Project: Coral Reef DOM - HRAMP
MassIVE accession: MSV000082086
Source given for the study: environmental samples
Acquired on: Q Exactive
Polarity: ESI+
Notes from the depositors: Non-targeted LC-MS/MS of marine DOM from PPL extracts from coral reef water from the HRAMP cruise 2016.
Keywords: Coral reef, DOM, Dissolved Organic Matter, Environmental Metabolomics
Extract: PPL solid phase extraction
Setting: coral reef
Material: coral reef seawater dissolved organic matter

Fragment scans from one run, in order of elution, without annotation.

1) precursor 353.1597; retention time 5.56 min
187.1117:36 215.1077:39 229.1224:48 243.1383:34 271.1331:51 275.1284:40 289.1434:60 317.1389:42 335.1497:81 353.1580:100

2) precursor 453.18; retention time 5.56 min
227.1075:19 241.1226:19 311.1268:25 371.1482:21 389.1624:24 417.1505:25 421.1534:19 435.1644:35 447.3502:20 453.1754:100

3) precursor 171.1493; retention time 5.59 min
83.0857:11 89.0710:70 171.1493:100

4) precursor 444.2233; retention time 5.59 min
303.1222:39 331.1216:47 331.1493:45 349.1281:59 363.1435:48 391.1325:67 391.1841:58 409.1434:100 409.1892:39 427.1574:42

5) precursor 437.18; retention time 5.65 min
295.1322:55 313.1429:56 341.1387:55 355.1548:58 359.1501:57 373.1691:55 387.1472:52 401.1581:56 405.1564:54 419.1727:100

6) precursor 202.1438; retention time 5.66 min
83.0857:11 97.1013:33 107.0856:29 124.1122:9 125.0961:49 135.0805:25 142.1228:14 152.1071:10 153.0911:21 170.1176:100

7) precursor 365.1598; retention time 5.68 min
199.1115:24 241.1226:31 259.1331:26 273.1490:29 287.1284:26 301.1440:36 319.1549:32 329.1382:28 347.1498:62 365.1581:100

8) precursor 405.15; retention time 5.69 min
253.1234:8 281.1533:9 313.1429:8 341.1384:7 341.1755:13 359.1490:9 369.1721:8 387.1378:15 387.1885:16 405.1526:100

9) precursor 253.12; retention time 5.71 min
130.0943:1 133.0761:3 134.0840:2 147.0555:2 161.0712:30 189.0662:5 193.0977:10 194.1051:8 221.0927:19 253.1186:100

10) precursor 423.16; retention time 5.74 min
281.1158:14 299.1257:18 313.1414:15 345.1325:15 359.1494:19 387.1356:14 387.1866:14 391.1390:16 405.1502:26 423.1613:100

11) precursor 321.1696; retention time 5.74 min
91.0544:39 93.0701:21 105.0701:17 121.0649:100 197.1328:17 225.1279:42 243.1380:17 271.1322:17 303.1588:24 321.1713:39

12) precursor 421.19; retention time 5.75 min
114.0914:24 237.1291:16 283.1335:20 297.1483:17 343.1576:17 357.1701:21 385.1666:22 403.1367:27 403.1806:40 421.1888:100

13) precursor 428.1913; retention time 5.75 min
287.1273:38 315.1222:37 333.1331:53 347.1494:59 361.1265:38 361.1665:38 365.1600:47 375.1418:55 393.1519:100 411.1636:39

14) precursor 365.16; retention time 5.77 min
227.1081:23 241.1226:26 259.1332:24 273.1485:24 287.1282:26 301.1435:28 319.1545:30 329.1381:31 347.1498:45 365.1593:100

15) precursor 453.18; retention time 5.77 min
241.1224:46 283.1321:52 297.1122:51 329.1387:50 343.1552:51 357.1323:61 371.1493:48 389.1590:62 409.1841:100 435.1626:70

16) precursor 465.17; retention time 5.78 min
211.1117:9 281.1167:8 295.1315:11 323.1266:9 341.1383:14 359.1477:8 369.1706:8 401.1561:9 447.1602:13 465.1729:100

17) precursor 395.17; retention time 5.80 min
257.1174:28 271.1329:37 285.1479:29 299.1273:27 313.1431:33 317.1389:33 331.1542:53 359.1493:45 377.1582:54 395.1718:100

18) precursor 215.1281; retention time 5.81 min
95.0857:100 97.0649:4 103.0391:25 111.0442:8 115.0756:3 123.0806:5 141.0911:9 143.0704:4 159.1019:16 215.1281:26

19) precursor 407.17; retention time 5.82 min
297.1485:13 301.1432:13 311.1277:13 325.1431:12 329.1389:14 343.1548:17 361.1656:13 371.1469:13 389.1580:28 407.1694:100

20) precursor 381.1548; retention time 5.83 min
168.0477:43 173.0964:31 215.1071:30 229.1224:32 271.1328:36 317.1384:45 345.1342:32 363.1450:53 363.1873:29 381.1519:100

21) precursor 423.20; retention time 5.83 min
211.1123:50 257.1169:56 271.1314:61 299.1256:57 327.1206:55 345.1319:55 359.1472:81 387.1367:61 405.1479:100 405.1925:55

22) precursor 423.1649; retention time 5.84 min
229.1226:14 299.1260:17 341.1368:14 345.1322:15 359.1473:22 387.1383:15 391.1361:15 405.1468:24 405.1913:20 423.1610:100

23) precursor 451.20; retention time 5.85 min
267.1374:67 281.1168:67 313.1440:64 327.1591:91 355.1536:77 369.1712:85 373.1281:69 387.1823:66 415.1805:84 433.1938:100

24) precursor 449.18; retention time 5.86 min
109.0650:8 145.1012:7 159.0807:7 265.1227:7 325.1442:9 357.1699:7 371.1485:8 413.1597:8 431.1695:18 449.1842:100

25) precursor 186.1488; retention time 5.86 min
91.0543:22 93.0700:20 95.0856:69 109.1013:78 119.0856:48 134.0965:14 136.1122:8 137.0961:92 154.1227:34 186.1489:100

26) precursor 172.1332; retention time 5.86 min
81.0701:5 83.0857:5 91.0543:3 95.0856:7 109.1012:100 111.0804:4 119.0856:8 137.0962:7 155.1067:17 172.1334:3

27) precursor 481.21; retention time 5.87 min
133.1010:25 139.0753:25 175.0754:27 185.0956:26 255.1010:24 343.1551:32 385.1654:25 463.1566:33 463.2074:28 481.2089:100

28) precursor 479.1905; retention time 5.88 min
107.0858:10 109.0651:11 253.1221:10 281.1178:10 401.1597:15 429.1544:10 447.1704:14 447.3487:11 461.1773:19 479.1947:100

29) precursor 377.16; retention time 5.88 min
211.1128:12 285.1484:14 299.1278:14 313.1428:17 313.1793:12 317.1390:12 331.1549:15 359.1490:25 359.1881:14 377.1581:100

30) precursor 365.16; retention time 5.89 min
241.1226:25 259.1325:21 273.1487:20 287.1275:19 301.1432:29 319.1545:27 329.1378:25 347.1488:48 347.1863:22 365.1584:100

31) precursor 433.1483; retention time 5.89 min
100.0759:59 283.1306:45 297.1459:44 329.1360:49 339.1578:45 357.1307:45 371.1470:45 403.1381:52 417.1454:100 417.1913:57

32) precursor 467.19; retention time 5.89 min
109.0649:14 325.1429:16 343.1558:14 371.1505:20 389.1608:14 403.1749:15 435.1676:19 447.3469:14 449.1833:21 467.1906:100

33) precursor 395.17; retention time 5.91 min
257.1169:30 271.1329:31 285.1487:28 299.1276:32 313.1432:29 317.1380:36 331.1541:39 359.1492:30 377.1601:56 395.1690:100

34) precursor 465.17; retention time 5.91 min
119.0851:8 225.1271:8 295.1315:10 297.1464:8 341.1365:9 387.1432:8 401.1591:9 433.1437:11 447.1588:16 465.1705:100

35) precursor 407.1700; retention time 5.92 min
283.1320:15 297.1481:11 325.1434:13 329.1381:12 343.1544:18 361.1643:12 371.1877:12 375.1451:13 389.1594:25 407.1687:100

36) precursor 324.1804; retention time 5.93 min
91.0544:31 93.0700:14 121.0649:100 207.1171:19 225.1277:54 243.1379:13 253.1224:32 271.1328:59 289.1431:50 307.1536:41

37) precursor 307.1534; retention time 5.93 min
91.0544:39 93.0701:21 121.0649:100 183.1170:18 207.1172:22 225.1278:51 253.1221:29 271.1330:30 289.1436:21 307.1534:28

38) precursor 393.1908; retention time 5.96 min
227.1067:22 241.1220:26 269.1199:22 315.1602:23 329.1385:34 329.1750:24 347.1494:26 375.1414:48 375.1777:30 393.1912:100

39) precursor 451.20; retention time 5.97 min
225.1277:66 267.1384:73 281.1527:68 327.1218:67 327.1592:89 373.1663:68 401.1593:72 415.1770:75 433.1458:70 433.1962:100

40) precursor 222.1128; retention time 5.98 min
105.0701:86 119.0492:3 122.0966:7 130.0654:3 148.0759:100 163.0390:2 178.1230:2 190.0866:6 208.0971:8 222.1129:37

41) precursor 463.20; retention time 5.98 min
131.0856:63 171.1168:59 279.1373:57 367.1544:57 399.1808:83 431.1331:70 431.1780:59 445.1454:87 445.1957:100 447.3447:72

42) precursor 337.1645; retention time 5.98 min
171.1170:21 217.1228:22 231.1387:27 245.1535:25 259.1329:23 273.1483:41 291.1590:29 301.1426:32 319.1537:63 337.1637:100

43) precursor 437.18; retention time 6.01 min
313.1428:27 341.1385:25 355.1544:16 359.1484:22 373.1675:20 387.1424:16 391.1787:17 405.1547:22 419.1669:31 437.1833:100

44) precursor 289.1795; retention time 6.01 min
119.0857:40 161.0964:32 169.1013:47 171.1172:33 197.1327:80 211.1482:29 215.1435:40 239.1433:62 257.1534:63 289.1800:100

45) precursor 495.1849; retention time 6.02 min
119.0858:12 145.1013:10 147.0806:9 163.0762:9 199.1114:10 311.1274:10 413.1581:12 447.3453:12 477.1700:14 495.1837:100

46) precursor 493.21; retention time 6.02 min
109.0652:9 135.0803:16 311.1280:13 397.1655:15 447.3432:12 457.1886:16 461.1340:12 475.1545:17 475.2039:22 493.2089:100

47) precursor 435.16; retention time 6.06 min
311.1582:8 325.1430:7 357.1693:8 371.1483:7 371.1862:8 389.1609:7 403.1404:8 417.1538:15 417.2015:14 435.1572:100

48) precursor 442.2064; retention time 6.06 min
283.1320:41 301.1426:42 329.1380:53 343.1543:41 347.1488:53 361.1646:79 375.1438:46 379.1784:49 389.1580:64 407.1728:100

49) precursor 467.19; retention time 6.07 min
107.0855:15 189.0916:14 311.1270:15 325.1419:14 389.1610:16 403.1737:17 431.1701:16 447.3465:16 449.1818:27 467.1958:100

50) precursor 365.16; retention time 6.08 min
213.1273:20 241.1223:22 255.1380:21 259.1323:24 301.1429:26 319.1537:26 329.1426:21 347.1481:39 347.1852:29 365.1570:100

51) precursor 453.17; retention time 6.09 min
241.1223:12 283.1312:15 329.1372:14 343.1546:14 357.1325:14 403.1396:13 421.1430:16 435.1572:21 447.3478:13 453.1700:100

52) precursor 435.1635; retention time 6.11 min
215.1068:48 267.1392:58 295.1343:50 299.1299:62 313.1450:51 327.1613:49 341.1407:48 359.1510:53 373.1671:66 419.1680:100

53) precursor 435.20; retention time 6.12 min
265.1219:48 297.1483:53 311.1636:53 339.1590:49 357.1701:62 371.1866:71 399.1827:68 403.1315:62 417.1439:100 417.1993:88

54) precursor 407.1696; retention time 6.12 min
241.1223:12 283.1324:10 301.1432:10 329.1388:11 343.1556:13 361.1655:10 371.1486:11 389.1560:22 389.1987:10 407.1684:100

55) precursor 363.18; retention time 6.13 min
89.0597:8 117.0546:100 133.0859:6 161.0811:7 244.1624:11 299.1643:6 317.1750:5 327.1601:4 345.1707:8 363.1795:17

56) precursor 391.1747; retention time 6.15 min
149.0235:72 225.1289:10 285.1487:12 313.1430:14 327.1593:15 331.1552:12 345.1694:13 359.1493:11 373.1650:25 391.1742:100

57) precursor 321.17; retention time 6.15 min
83.0494:24 93.0104:26 95.0075:26 145.1009:20 243.1378:32 257.1538:29 275.1634:20 285.1483:24 303.1584:39 321.1688:100

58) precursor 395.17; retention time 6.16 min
229.1223:32 243.1382:36 271.1325:33 299.1276:29 317.1386:27 331.1541:41 359.1467:29 363.1447:29 377.1594:48 395.1684:100

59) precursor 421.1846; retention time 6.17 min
255.1383:8 325.1433:10 343.1548:11 357.1700:11 361.1666:9 375.1813:8 385.1636:10 403.1364:8 403.1791:17 421.1841:100

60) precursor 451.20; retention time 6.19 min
83.0492:67 109.0649:65 253.1239:85 267.1372:74 309.1472:78 327.1585:84 355.1532:91 369.1711:67 387.1826:88 433.1909:100

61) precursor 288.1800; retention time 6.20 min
96.0808:27 111.0441:10 114.0914:100 129.0910:20 146.1176:11 206.1176:27 224.1284:44 228.1597:19 256.1542:41 288.1796:13

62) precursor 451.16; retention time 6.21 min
177.0909:14 269.1170:14 327.1591:15 355.1542:13 373.1657:16 387.1801:16 415.1773:14 419.1721:14 433.1879:22 451.1541:100

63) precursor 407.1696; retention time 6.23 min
255.1391:13 269.1536:12 283.1329:12 329.1381:13 343.1544:16 361.1641:11 375.1422:16 389.1559:25 389.2044:16 407.1676:100

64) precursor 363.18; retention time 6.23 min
171.1171:24 257.1526:23 285.1482:24 299.1638:29 303.1593:29 317.1747:27 327.1588:25 345.1328:25 345.1711:47 363.1801:100

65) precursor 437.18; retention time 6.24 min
267.1374:17 271.1327:17 327.1588:17 341.1388:17 359.1482:16 373.1653:20 401.1525:17 405.1520:22 419.1644:22 437.1798:100

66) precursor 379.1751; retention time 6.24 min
213.1280:21 228.1682:23 269.1519:21 283.1323:22 301.1429:27 315.1584:32 333.1693:22 343.1541:27 361.1652:45 379.1743:100

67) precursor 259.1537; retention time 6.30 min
83.0857:16 97.1013:61 107.0856:24 125.0962:100 135.0805:16 153.0912:15 171.1018:12 189.1122:43 203.1278:44 259.1537:48

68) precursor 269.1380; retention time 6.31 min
127.0755:13 135.0805:19 151.0395:14 167.0704:35 191.1069:15 195.1013:42 205.1221:23 223.1322:26 251.1272:68 269.1370:100

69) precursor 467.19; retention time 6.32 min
133.1012:11 229.1226:11 311.1270:13 325.1436:12 329.1373:12 371.1483:20 431.1706:14 447.3474:13 449.1826:11 467.1929:100

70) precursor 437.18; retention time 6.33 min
225.1288:16 299.1279:17 313.1432:19 341.1383:18 359.1501:20 373.1640:15 377.1606:17 405.1488:16 419.1627:28 437.1815:100

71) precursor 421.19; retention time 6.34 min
283.1323:14 297.1480:17 315.1586:14 325.1430:17 343.1545:19 357.1704:23 385.1617:15 389.1642:14 403.1753:23 421.1853:100

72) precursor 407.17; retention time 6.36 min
117.0547:15 241.1219:12 283.1685:14 301.1428:15 329.1382:18 343.1546:18 375.1443:15 389.1537:23 389.2044:18 407.1678:100

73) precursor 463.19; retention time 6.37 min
109.0646:73 133.1009:59 157.1015:66 253.1221:59 279.1376:77 353.1753:66 399.1801:80 427.1740:88 431.1718:81 445.1883:100

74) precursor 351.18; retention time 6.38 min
164.0707:53 187.1119:23 273.1488:30 287.1642:35 305.1378:26 305.1745:24 315.1587:32 333.1328:26 333.1698:53 351.1795:100

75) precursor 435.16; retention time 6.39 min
199.1120:8 339.1583:11 343.1551:8 357.1712:9 371.1849:8 399.1830:9 403.1315:12 417.1506:8 417.1953:14 435.1544:100

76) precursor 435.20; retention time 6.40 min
283.1321:42 297.1480:47 311.1276:41 311.1639:45 339.1595:57 357.1698:41 371.1870:41 399.1796:44 417.1490:40 417.1961:100

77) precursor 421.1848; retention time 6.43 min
241.1221:13 283.1327:13 297.1486:13 325.1435:15 343.1537:12 357.1703:15 361.1654:12 375.1810:12 403.1767:31 421.1842:100

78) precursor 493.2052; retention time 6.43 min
119.0858:14 121.1013:14 123.0806:13 159.0804:12 173.0964:8 227.1069:11 241.1223:13 447.3431:11 475.1957:17 493.2098:100

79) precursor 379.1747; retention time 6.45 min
152.0706:25 212.0924:23 227.1065:13 283.1331:12 301.1429:19 315.1589:16 333.1695:13 343.1545:16 361.1655:28 379.1739:100

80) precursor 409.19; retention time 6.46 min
243.1376:35 285.1479:34 313.1431:43 327.1589:32 331.1543:42 359.1504:31 373.1637:41 377.1611:34 391.1760:48 409.1888:100

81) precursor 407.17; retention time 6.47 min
283.1325:16 297.1474:15 311.1273:11 315.1304:17 329.1382:14 343.1573:11 347.1486:11 389.1532:19 389.2039:17 407.1674:100

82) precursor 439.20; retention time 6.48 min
187.1121:57 241.1216:65 283.1322:53 297.1120:47 297.1493:47 325.1425:54 343.1546:65 403.1752:55 421.1866:54 439.2057:100

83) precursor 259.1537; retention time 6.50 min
83.0857:16 97.1013:65 107.0856:25 125.0962:100 135.0805:18 153.0911:16 171.1017:12 189.1122:43 203.1278:41 259.1538:49

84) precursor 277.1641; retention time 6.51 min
83.0857:15 97.1012:66 107.0856:27 125.0961:100 135.0804:21 153.0911:19 189.1121:29 203.1277:61 227.1279:26 259.1538:43

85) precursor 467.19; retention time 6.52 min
95.0491:13 107.0856:13 109.0648:14 283.1328:12 301.1420:12 389.1595:15 403.1746:14 417.1531:13 449.1770:18 467.1927:100

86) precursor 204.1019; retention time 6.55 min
134.0964:3 148.1122:7 161.0837:28 162.0915:5 189.0785:100 204.1021:81

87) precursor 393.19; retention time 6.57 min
157.1011:23 255.1376:25 297.1478:26 301.1428:22 315.1584:36 329.1743:31 357.1700:31 375.1364:33 375.1837:39 393.1900:100

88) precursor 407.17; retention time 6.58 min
255.1382:11 283.1338:14 315.1294:11 329.1383:15 343.1548:12 361.1650:11 375.1443:16 389.1524:16 389.1969:12 407.1678:100

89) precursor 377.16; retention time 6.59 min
133.1008:13 281.1532:17 285.1477:17 299.1632:15 313.1423:14 331.1539:17 345.1707:13 359.1476:22 359.1867:20 377.1573:100

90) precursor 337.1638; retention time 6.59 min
119.0856:18 171.1166:23 217.1221:17 231.1383:19 259.1329:18 273.1485:28 291.1584:18 301.1427:23 319.1537:42 337.1628:100

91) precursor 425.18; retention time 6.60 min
171.1171:38 215.1070:43 259.1332:39 269.1171:39 283.1329:39 347.1496:45 361.1635:46 375.1448:40 389.1566:45 425.1754:100

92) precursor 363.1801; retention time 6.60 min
171.1169:19 239.1428:20 257.1534:27 285.1481:23 299.1639:31 317.1748:30 327.1593:29 345.1707:35 346.2013:33 363.1793:100

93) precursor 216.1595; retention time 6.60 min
81.0701:9 93.0699:8 97.1012:7 121.1012:39 138.1278:13 139.1118:33 149.0962:11 156.1385:10 166.1227:6 184.1333:100

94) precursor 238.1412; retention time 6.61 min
167.9938:27 206.1178:1 220.1423:1 238.1414:100

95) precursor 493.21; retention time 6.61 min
95.0491:10 105.0699:6 107.0853:10 109.0650:11 119.0854:6 183.1167:11 341.1381:9 397.1656:11 447.3496:11 493.2097:100

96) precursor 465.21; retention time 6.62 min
107.0857:67 109.0650:72 135.0806:64 309.1483:76 313.1425:65 369.1692:79 429.1909:74 433.1488:96 447.1558:100 447.3460:77

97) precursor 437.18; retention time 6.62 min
253.1225:15 271.1322:11 313.1421:16 341.1378:13 373.1634:12 391.1748:11 401.1575:11 405.1491:14 419.1638:20 437.1763:100

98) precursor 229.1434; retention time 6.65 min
81.0701:6 83.0857:5 95.0856:6 103.0390:5 109.1013:100 119.0856:9 137.0962:6 155.1068:13 173.1174:29 229.1435:48

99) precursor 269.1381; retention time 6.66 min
127.0754:8 149.0601:8 151.0392:7 167.0704:28 197.0809:8 205.1225:13 223.1329:22 233.1173:10 251.1277:55 269.1379:100

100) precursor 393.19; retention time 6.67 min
255.1383:19 269.1542:25 297.1479:26 315.1589:24 329.1746:33 333.1700:21 357.1697:25 375.1399:28 375.1832:39 393.1896:100

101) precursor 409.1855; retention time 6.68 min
171.1168:24 229.1222:26 313.1435:30 331.1537:30 345.1699:34 359.1492:28 373.1642:36 377.1588:28 391.1748:36 409.1895:100

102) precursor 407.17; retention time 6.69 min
241.1227:12 255.1375:12 283.1329:10 297.1476:13 315.1589:11 329.1376:16 375.1410:17 389.1525:18 389.2028:18 407.1668:100

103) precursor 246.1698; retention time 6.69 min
91.0543:5 109.1013:36 119.0856:7 136.1123:6 137.0961:9 154.1227:100 172.1333:9 228.1596:28 229.1436:17 246.1699:53

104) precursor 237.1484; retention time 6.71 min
121.0648:4 131.0856:3 135.0804:5 137.0598:5 159.1170:23 163.0755:7 177.1273:8 181.0859:13 219.1379:8 237.1485:100

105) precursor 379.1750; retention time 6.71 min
241.1218:17 269.1538:17 273.1480:16 301.1428:20 315.1586:20 333.1697:19 343.1540:19 347.1500:18 361.1644:37 379.1733:100

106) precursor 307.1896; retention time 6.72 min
105.0699:54 119.0857:42 143.0856:85 145.1012:76 157.1013:60 197.1324:100 211.1482:64 229.1587:49 257.1533:45 307.1894:58

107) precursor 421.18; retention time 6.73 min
297.1472:11 315.1590:12 325.1429:11 343.1537:13 357.1702:11 361.1658:10 385.1647:10 389.1604:12 403.1711:24 421.1838:100

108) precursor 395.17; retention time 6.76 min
135.0805:28 271.1327:28 303.1583:26 317.1385:30 331.1535:34 349.1642:27 359.1457:27 377.1560:46 377.2007:28 395.1646:100

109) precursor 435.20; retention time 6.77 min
279.1376:52 297.1490:56 339.1594:59 343.1558:52 357.1718:67 371.1857:55 399.1789:59 403.1768:52 417.1496:51 417.1961:100

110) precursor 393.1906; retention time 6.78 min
171.1169:17 241.1223:18 283.1326:17 297.1475:19 315.1585:27 329.1747:20 361.1265:17 361.1638:22 375.1823:32 393.1902:100

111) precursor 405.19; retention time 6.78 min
225.1279:9 267.1370:8 281.1530:9 285.1484:9 327.1591:11 341.1750:10 345.1702:11 369.1685:11 387.1819:21 405.1899:100

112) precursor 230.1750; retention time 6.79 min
114.0914:100 121.1012:11 129.0909:6 137.0961:13 146.1177:19 149.1328:9 177.1275:15 195.1380:40 198.1488:3 213.1487:4

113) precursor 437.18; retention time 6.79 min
117.0547:18 171.1167:12 173.0959:13 299.1279:12 313.1431:16 359.1487:16 405.1485:17 419.1620:17 419.2083:14 437.1745:100

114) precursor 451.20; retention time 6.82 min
107.0856:12 281.1175:12 327.1588:17 355.1540:17 359.1482:12 373.1646:12 415.1750:13 419.1709:18 433.1865:13 451.2003:100

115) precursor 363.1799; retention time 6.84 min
171.1176:15 257.1538:18 271.1695:21 285.1484:24 299.1638:22 303.1581:19 317.1741:16 327.1587:16 345.1693:47 363.1792:100

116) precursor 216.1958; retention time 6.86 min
81.0701:29 83.0857:46 95.0856:18 97.1012:32 107.0855:32 121.1013:22 125.0961:20 163.1482:100 181.1587:51 198.1853:25

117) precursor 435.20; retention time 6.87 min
109.0649:65 241.1225:59 283.1325:61 283.1682:63 297.1465:59 357.1697:63 399.1800:83 403.1365:65 403.1808:88 417.1924:100

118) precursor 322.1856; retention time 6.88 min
115.0751:3 157.0497:100 203.0915:40 276.1658:3 281.0997:25 287.1636:4 290.1384:4 304.1589:4 304.1934:3 305.1735:4
